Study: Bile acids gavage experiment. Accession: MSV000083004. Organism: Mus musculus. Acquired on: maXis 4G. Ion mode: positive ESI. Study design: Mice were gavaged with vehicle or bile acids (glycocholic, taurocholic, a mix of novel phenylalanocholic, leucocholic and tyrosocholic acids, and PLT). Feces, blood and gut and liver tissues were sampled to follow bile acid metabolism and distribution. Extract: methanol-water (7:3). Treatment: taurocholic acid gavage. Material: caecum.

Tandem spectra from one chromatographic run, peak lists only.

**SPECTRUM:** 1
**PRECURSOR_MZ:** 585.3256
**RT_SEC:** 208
529.3325 = 30,
300.1914 = 37,
230.0781 = 100,
229.1176 = 32,
201.1230 = 32,
178.0727 = 43,
147.1155 = 33,
129.1036 = 39,
120.0854 = 27,
86.1015 = 31
//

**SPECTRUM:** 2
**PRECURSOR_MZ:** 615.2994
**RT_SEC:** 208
428.2514 = 40,
360.1617 = 35,
315.1636 = 34,
277.1538 = 58,
249.1588 = 30,
245.1292 = 41,
217.1379 = 100,
212.1064 = 50,
169.1358 = 40,
136.0788 = 29
//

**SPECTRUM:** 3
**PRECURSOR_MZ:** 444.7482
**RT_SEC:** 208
391.2161 = 16,
390.2116 = 70,
226.1191 = 16,
204.1342 = 73,
187.1095 = 16,
159.0936 = 100,
147.1149 = 16,
143.1209 = 26,
143.0837 = 59,
115.0904 = 48
//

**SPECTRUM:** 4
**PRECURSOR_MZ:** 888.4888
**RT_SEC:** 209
888.4954 = 100,
685.3517 = 3,
647.3539 = 4,
545.2570 = 3,
500.2920 = 3,
499.2838 = 5,
471.3005 = 3,
391.2138 = 3,
390.2102 = 16,
204.0844 = 4
//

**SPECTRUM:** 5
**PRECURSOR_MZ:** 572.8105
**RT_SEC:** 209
357.1768 = 67,
259.1095 = 31,
258.1085 = 96,
240.0971 = 100,
215.1411 = 38,
203.1233 = 70,
199.1458 = 56,
171.1505 = 64,
136.0775 = 36,
86.1040 = 30
//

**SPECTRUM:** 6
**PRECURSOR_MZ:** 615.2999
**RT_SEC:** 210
523.7671 = 56,
520.7990 = 47,
492.7918 = 60,
492.2968 = 59,
248.1581 = 84,
217.1369 = 51,
215.1418 = 47,
189.0878 = 100,
161.0943 = 75,
155.0825 = 97
//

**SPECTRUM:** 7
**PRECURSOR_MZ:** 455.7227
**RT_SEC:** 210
283.1453 = 29,
237.1243 = 100,
235.1186 = 43,
207.1225 = 17,
166.0611 = 17,
147.1146 = 26,
136.0779 = 60,
129.1051 = 23,
120.0841 = 43,
110.0756 = 69
//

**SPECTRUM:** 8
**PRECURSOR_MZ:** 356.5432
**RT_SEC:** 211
271.1762 = 18,
251.1509 = 42,
223.1544 = 36,
187.1448 = 22,
185.1663 = 22,
175.1211 = 50,
171.0794 = 17,
126.0588 = 25,
116.0739 = 20,
110.0756 = 100
//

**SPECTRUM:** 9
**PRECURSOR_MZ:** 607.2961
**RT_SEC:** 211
607.3015 = 11,
412.1883 = 11,
266.1183 = 12,
265.1177 = 70,
238.1251 = 17,
237.1233 = 100,
235.1190 = 14,
155.0847 = 11,
120.0843 = 16,
110.0757 = 18
//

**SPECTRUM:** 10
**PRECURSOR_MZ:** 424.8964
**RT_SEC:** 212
317.2184 = 51,
231.1701 = 28,
226.1182 = 42,
204.1345 = 100,
147.1148 = 35,
130.0892 = 40,
129.1048 = 80,
118.0908 = 36,
102.0595 = 34,
84.0865 = 29
//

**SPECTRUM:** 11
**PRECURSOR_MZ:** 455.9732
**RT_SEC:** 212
237.1219 = 100,
235.1191 = 52,
215.1407 = 60,
197.1286 = 57,
147.1145 = 38,
136.0780 = 100,
130.0907 = 32,
129.1051 = 32,
120.0846 = 52,
110.0756 = 84
//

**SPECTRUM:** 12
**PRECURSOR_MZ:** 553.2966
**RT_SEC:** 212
493.2046 = 41,
468.7468 = 48,
468.2440 = 84,
443.2844 = 35,
245.1833 = 38,
201.1223 = 42,
199.1067 = 28,
185.1282 = 43,
171.1147 = 73,
143.1200 = 100
//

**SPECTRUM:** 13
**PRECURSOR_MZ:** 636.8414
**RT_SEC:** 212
636.8433 = 100,
621.3074 = 12,
430.3000 = 14,
359.1202 = 12,
317.2210 = 16,
263.1401 = 19,
230.0764 = 20,
204.1338 = 30,
202.0828 = 14,
200.1403 = 11
//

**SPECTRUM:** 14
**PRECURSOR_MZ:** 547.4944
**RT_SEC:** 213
413.1673 = 18,
284.1637 = 19,
229.1187 = 23,
213.0883 = 35,
201.1241 = 27,
199.1800 = 20,
159.0933 = 21,
147.1135 = 23,
129.1063 = 19,
120.0841 = 100
//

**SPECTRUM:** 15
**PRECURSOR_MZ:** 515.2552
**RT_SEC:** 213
447.2620 = 12,
446.2588 = 43,
442.2749 = 12,
279.1165 = 29,
252.1239 = 17,
251.1207 = 100,
248.1593 = 12,
206.0999 = 29,
120.0843 = 25,
104.0563 = 28
//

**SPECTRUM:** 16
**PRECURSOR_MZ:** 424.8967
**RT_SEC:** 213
317.2178 = 43,
263.1382 = 41,
245.0764 = 29,
226.1164 = 35,
217.0834 = 35,
204.1359 = 100,
147.1163 = 40,
136.0789 = 27,
129.1053 = 77,
120.0843 = 56
//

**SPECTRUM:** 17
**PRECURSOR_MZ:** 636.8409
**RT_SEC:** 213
636.8452 = 44,
621.3161 = 47,
585.2930 = 40,
555.2761 = 30,
470.2281 = 40,
341.1714 = 30,
323.1561 = 33,
313.1735 = 28,
263.1378 = 100,
204.1332 = 28
//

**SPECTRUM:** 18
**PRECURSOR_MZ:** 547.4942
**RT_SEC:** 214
284.1617 = 32,
263.1367 = 38,
235.1086 = 46,
227.1764 = 37,
201.1232 = 35,
199.1769 = 31,
185.0943 = 37,
129.1056 = 31,
120.0848 = 100,
86.1018 = 30
//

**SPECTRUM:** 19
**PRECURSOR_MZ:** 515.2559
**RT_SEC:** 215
446.2621 = 37,
442.2746 = 15,
279.1151 = 27,
252.1230 = 12,
251.1211 = 100,
248.1609 = 14,
206.0997 = 27,
143.1205 = 15,
120.0847 = 13,
104.0562 = 18
//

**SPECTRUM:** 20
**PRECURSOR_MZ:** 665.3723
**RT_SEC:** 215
665.3719 = 19,
634.3318 = 21,
599.3311 = 17,
563.2839 = 23,
263.1388 = 17,
257.1503 = 19,
229.1173 = 100,
219.1348 = 70,
215.1386 = 29,
201.1243 = 49
//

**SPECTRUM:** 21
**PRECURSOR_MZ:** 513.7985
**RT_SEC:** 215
446.2585 = 28,
442.2728 = 17,
279.1144 = 21,
251.1210 = 100,
248.1604 = 14,
215.1395 = 13,
206.0981 = 19,
143.1208 = 22,
120.0837 = 25,
104.0584 = 14
//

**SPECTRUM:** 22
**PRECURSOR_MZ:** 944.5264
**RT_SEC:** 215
944.5349 = 100,
942.5048 = 6,
654.2829 = 5,
650.8369 = 4,
557.2514 = 4,
467.2120 = 4,
284.1634 = 4,
261.1651 = 4,
231.0981 = 4,
229.1569 = 6
//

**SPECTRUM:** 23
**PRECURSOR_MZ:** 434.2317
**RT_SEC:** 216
346.2260 = 20,
345.2225 = 100,
243.1422 = 20,
232.1408 = 54,
226.1199 = 38,
215.1387 = 20,
215.1169 = 20,
175.1202 = 30,
129.1055 = 34,
86.1015 = 24
//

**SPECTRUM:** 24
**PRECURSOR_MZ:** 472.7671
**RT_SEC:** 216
429.2635 = 19,
428.2610 = 100,
299.1696 = 14,
248.1392 = 14,
242.1509 = 43,
197.1289 = 15,
175.1211 = 13,
143.1202 = 13,
101.0758 = 14,
86.1014 = 20
//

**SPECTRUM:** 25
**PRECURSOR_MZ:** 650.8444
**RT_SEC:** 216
650.8462 = 100,
639.3805 = 9,
596.3176 = 12,
595.9841 = 14,
568.3443 = 20,
402.6941 = 7,
244.1641 = 9,
230.0765 = 7,
171.1144 = 21,
143.1202 = 21
//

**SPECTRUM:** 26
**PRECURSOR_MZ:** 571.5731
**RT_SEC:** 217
229.1529 = 39,
215.1404 = 24,
213.0889 = 24,
201.1259 = 24,
199.1452 = 44,
197.1287 = 27,
187.1447 = 41,
171.1501 = 100,
169.1333 = 26,
129.1057 = 58
//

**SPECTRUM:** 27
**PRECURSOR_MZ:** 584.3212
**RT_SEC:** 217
479.7574 = 42,
479.2549 = 70,
342.1255 = 49,
308.1973 = 26,
245.0762 = 22,
213.1265 = 22,
211.1428 = 81,
201.1224 = 29,
183.1505 = 100,
129.1070 = 31
//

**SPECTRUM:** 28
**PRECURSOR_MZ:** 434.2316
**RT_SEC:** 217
345.2238 = 100,
232.1404 = 61,
226.1183 = 34,
215.1375 = 26,
215.1166 = 23,
209.0950 = 25,
175.1202 = 46,
129.1049 = 33,
102.0588 = 24,
86.1016 = 34
//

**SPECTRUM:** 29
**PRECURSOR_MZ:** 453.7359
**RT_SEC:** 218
288.1995 = 15,
259.1651 = 66,
241.1531 = 13,
234.1254 = 35,
217.0981 = 12,
175.1194 = 24,
146.0831 = 100,
136.0782 = 11,
120.0841 = 31,
100.0797 = 16
//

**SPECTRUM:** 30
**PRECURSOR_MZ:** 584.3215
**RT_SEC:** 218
479.2516 = 43,
277.1559 = 57,
260.1966 = 60,
249.1582 = 100,
215.1395 = 30,
211.1441 = 58,
201.1238 = 46,
183.1479 = 80,
147.1139 = 30,
136.0800 = 58
//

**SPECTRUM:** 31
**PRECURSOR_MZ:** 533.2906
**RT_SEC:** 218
277.1170 = 34,
263.1389 = 73,
253.1515 = 53,
225.1611 = 100,
215.1400 = 45,
201.1235 = 36,
143.1212 = 39,
130.0900 = 36,
120.0851 = 49,
116.0744 = 53
//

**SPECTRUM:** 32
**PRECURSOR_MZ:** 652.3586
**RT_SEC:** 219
639.3798 = 50,
595.3248 = 28,
569.3472 = 34,
568.3442 = 86,
493.2016 = 33,
401.7092 = 35,
331.1674 = 26,
244.1656 = 43,
171.1150 = 100,
143.1204 = 69
//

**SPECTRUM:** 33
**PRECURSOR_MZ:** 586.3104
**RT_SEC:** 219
375.2227 = 18,
326.1700 = 14,
282.1794 = 14,
277.1531 = 34,
260.1982 = 39,
249.1593 = 100,
211.1437 = 22,
183.1502 = 41,
147.1155 = 15,
136.0783 = 49
//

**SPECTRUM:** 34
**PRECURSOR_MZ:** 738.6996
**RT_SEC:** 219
735.4543 = 43,
666.3465 = 100,
560.2897 = 78,
519.2756 = 90,
439.7355 = 43,
439.2266 = 84,
425.2310 = 48,
420.2117 = 96,
389.6983 = 42,
305.1773 = 72
//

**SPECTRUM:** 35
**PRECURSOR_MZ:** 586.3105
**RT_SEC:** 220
375.2241 = 19,
326.1713 = 26,
277.1526 = 32,
260.1968 = 44,
250.1633 = 21,
249.1586 = 100,
211.1433 = 36,
183.1501 = 39,
147.1147 = 23,
136.0785 = 53
//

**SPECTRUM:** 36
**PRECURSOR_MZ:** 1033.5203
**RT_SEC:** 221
1033.5236 = 60,
600.3438 = 23,
599.3400 = 75,
581.3301 = 14,
571.3395 = 8,
528.2985 = 16,
506.2278 = 41,
486.2531 = 12,
436.1898 = 20,
435.1890 = 100
//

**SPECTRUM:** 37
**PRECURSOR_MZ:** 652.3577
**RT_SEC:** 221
569.3460 = 16,
568.3452 = 27,
358.2061 = 18,
320.1631 = 18,
270.1792 = 21,
263.1400 = 22,
244.1667 = 19,
201.1225 = 18,
171.1153 = 93,
143.1194 = 100
//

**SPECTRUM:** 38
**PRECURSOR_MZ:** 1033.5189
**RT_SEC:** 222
1033.5311 = 67,
600.3404 = 37,
599.3405 = 90,
529.2950 = 13,
528.2991 = 24,
506.2287 = 54,
486.2519 = 13,
436.1959 = 23,
435.1910 = 100,
213.1245 = 15
//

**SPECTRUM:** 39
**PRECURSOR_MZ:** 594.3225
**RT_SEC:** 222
314.2061 = 67,
296.1982 = 53,
263.1381 = 42,
245.1317 = 51,
217.1380 = 100,
201.1236 = 95,
186.1234 = 48,
169.1349 = 50,
136.0778 = 47,
86.1012 = 46
//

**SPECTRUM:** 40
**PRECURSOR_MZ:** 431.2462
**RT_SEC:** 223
261.1233 = 27,
233.1318 = 27,
216.1247 = 100,
201.1224 = 24,
201.1077 = 25,
159.0665 = 35,
155.0832 = 26,
147.1156 = 26,
136.0814 = 56,
120.0860 = 31
//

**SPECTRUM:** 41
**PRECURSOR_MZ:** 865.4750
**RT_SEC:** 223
865.4732 = 100,
863.4504 = 39,
862.4479 = 57,
844.3981 = 40,
658.3389 = 38,
529.3027 = 41,
440.2460 = 24,
371.2258 = 68,
284.1950 = 46,
171.1172 = 41
//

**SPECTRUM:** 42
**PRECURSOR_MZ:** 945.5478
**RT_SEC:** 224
945.5554 = 100,
943.9563 = 5,
943.5106 = 5,
728.3530 = 5,
558.2758 = 5,
543.2701 = 5,
263.1331 = 6,
241.0283 = 5,
213.1538 = 7,
201.1247 = 5
//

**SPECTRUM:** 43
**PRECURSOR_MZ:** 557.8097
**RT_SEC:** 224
487.2943 = 11,
486.2912 = 37,
260.1984 = 11,
245.1319 = 28,
218.1384 = 14,
217.1371 = 100,
201.1226 = 13,
173.1285 = 11,
172.1178 = 16,
120.0833 = 14
//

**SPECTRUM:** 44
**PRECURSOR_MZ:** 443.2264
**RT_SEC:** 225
443.2257 = 44,
285.1121 = 38,
267.1003 = 48,
253.0865 = 15,
226.0948 = 17,
225.0922 = 100,
136.0797 = 15,
120.0843 = 16,
114.1060 = 48,
107.0534 = 17
//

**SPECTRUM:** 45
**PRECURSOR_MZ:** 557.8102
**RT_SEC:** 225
486.2920 = 35,
245.1325 = 48,
229.1560 = 23,
227.1763 = 31,
217.1372 = 100,
201.1251 = 40,
199.1825 = 28,
186.1263 = 25,
120.0838 = 52,
86.1017 = 29
//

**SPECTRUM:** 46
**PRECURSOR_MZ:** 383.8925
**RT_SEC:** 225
341.1832 = 18,
301.1536 = 13,
275.2084 = 19,
262.1592 = 13,
233.1655 = 14,
213.0836 = 19,
171.1515 = 13,
120.0849 = 100,
86.0993 = 15,
84.0870 = 13
//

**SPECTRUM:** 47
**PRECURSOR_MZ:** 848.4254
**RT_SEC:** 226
848.4304 = 21,
846.4755 = 74,
845.4731 = 100,
844.4711 = 80,
543.2838 = 32,
542.2829 = 90,
514.2850 = 26,
443.2136 = 45,
429.2027 = 24,
359.2025 = 16
//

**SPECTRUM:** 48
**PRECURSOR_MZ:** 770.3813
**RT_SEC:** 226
770.3856 = 100,
768.4244 = 24,
662.3348 = 21,
661.8251 = 40,
661.3294 = 88,
445.2404 = 18,
360.1836 = 25,
215.1395 = 18,
215.1044 = 18,
213.1602 = 19
//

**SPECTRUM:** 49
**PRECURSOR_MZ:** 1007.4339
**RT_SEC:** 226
999.9216 = 56,
999.4242 = 86,
998.9232 = 72,
793.3179 = 68,
631.2509 = 32,
630.2524 = 57,
573.2288 = 85,
420.2247 = 85,
387.1494 = 66,
234.1455 = 100
//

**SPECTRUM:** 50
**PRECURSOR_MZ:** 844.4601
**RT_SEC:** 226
844.4694 = 100,
491.2834 = 6,
443.2153 = 11,
359.2057 = 7,
229.1224 = 5,
226.1218 = 8,
215.1041 = 7,
197.1323 = 7,
175.1198 = 6,
86.1020 = 8
//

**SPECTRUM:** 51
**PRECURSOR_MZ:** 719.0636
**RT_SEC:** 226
717.3466 = 84,
409.1837 = 27,
372.1498 = 35,
333.1933 = 23,
314.1696 = 24,
262.1225 = 29,
245.0799 = 29,
205.1011 = 37,
199.1441 = 81,
171.1508 = 100
//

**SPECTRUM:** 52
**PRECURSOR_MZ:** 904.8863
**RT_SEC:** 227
895.3528 = 37,
894.3450 = 76,
817.3640 = 32,
816.3596 = 62,
703.2760 = 52,
686.2717 = 41,
685.2679 = 100,
614.2290 = 50,
531.1944 = 50,
430.1444 = 36
//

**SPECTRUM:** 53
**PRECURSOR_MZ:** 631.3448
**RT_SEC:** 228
631.3515 = 25,
560.3135 = 28,
415.2168 = 20,
326.2432 = 40,
233.1641 = 20,
229.1511 = 20,
213.1603 = 100,
185.1672 = 70,
120.0847 = 16,
86.1028 = 24
//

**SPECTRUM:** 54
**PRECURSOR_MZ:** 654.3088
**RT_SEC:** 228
637.2452 = 18,
538.2787 = 13,
391.2055 = 20,
276.1537 = 13,
263.1370 = 13,
261.1214 = 18,
201.1215 = 11,
159.0940 = 22,
147.1134 = 15,
136.0791 = 100
//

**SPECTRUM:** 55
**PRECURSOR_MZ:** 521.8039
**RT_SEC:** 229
428.2611 = 31,
363.2214 = 28,
331.1878 = 31,
329.1924 = 22,
218.1029 = 29,
217.1339 = 18,
185.0938 = 18,
171.1140 = 58,
143.1203 = 64,
120.0842 = 100
//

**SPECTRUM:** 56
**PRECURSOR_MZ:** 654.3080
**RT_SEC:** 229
471.2555 = 20,
407.1971 = 15,
391.2038 = 16,
233.1333 = 17,
229.0957 = 15,
201.1238 = 14,
199.1821 = 16,
159.0946 = 19,
137.0812 = 13,
136.0781 = 100
//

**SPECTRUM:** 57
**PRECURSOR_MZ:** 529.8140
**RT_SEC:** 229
502.2324 = 18,
228.1816 = 17,
227.1752 = 91,
201.1231 = 13,
200.1842 = 15,
199.1816 = 100,
175.1248 = 13,
173.1277 = 12,
136.0798 = 14,
86.1008 = 16
//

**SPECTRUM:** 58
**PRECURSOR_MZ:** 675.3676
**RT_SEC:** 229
675.3575 = 23,
673.3778 = 14,
411.2546 = 14,
316.1737 = 23,
286.1766 = 17,
243.1310 = 14,
215.1391 = 67,
187.1454 = 100,
187.1102 = 15,
169.1008 = 16
//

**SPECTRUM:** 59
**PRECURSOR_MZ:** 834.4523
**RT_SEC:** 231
622.3097 = 12,
540.3018 = 14,
522.2618 = 35,
521.2594 = 100,
340.1857 = 35,
328.1551 = 13,
314.2055 = 11,
243.1324 = 11,
227.1023 = 31,
215.1392 = 14
//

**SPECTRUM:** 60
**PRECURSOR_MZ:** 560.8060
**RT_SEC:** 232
328.1862 = 32,
301.1800 = 29,
263.1384 = 100,
255.1673 = 30,
229.1188 = 48,
187.1053 = 33,
185.1679 = 28,
143.1205 = 28,
136.0805 = 48,
120.0847 = 29
//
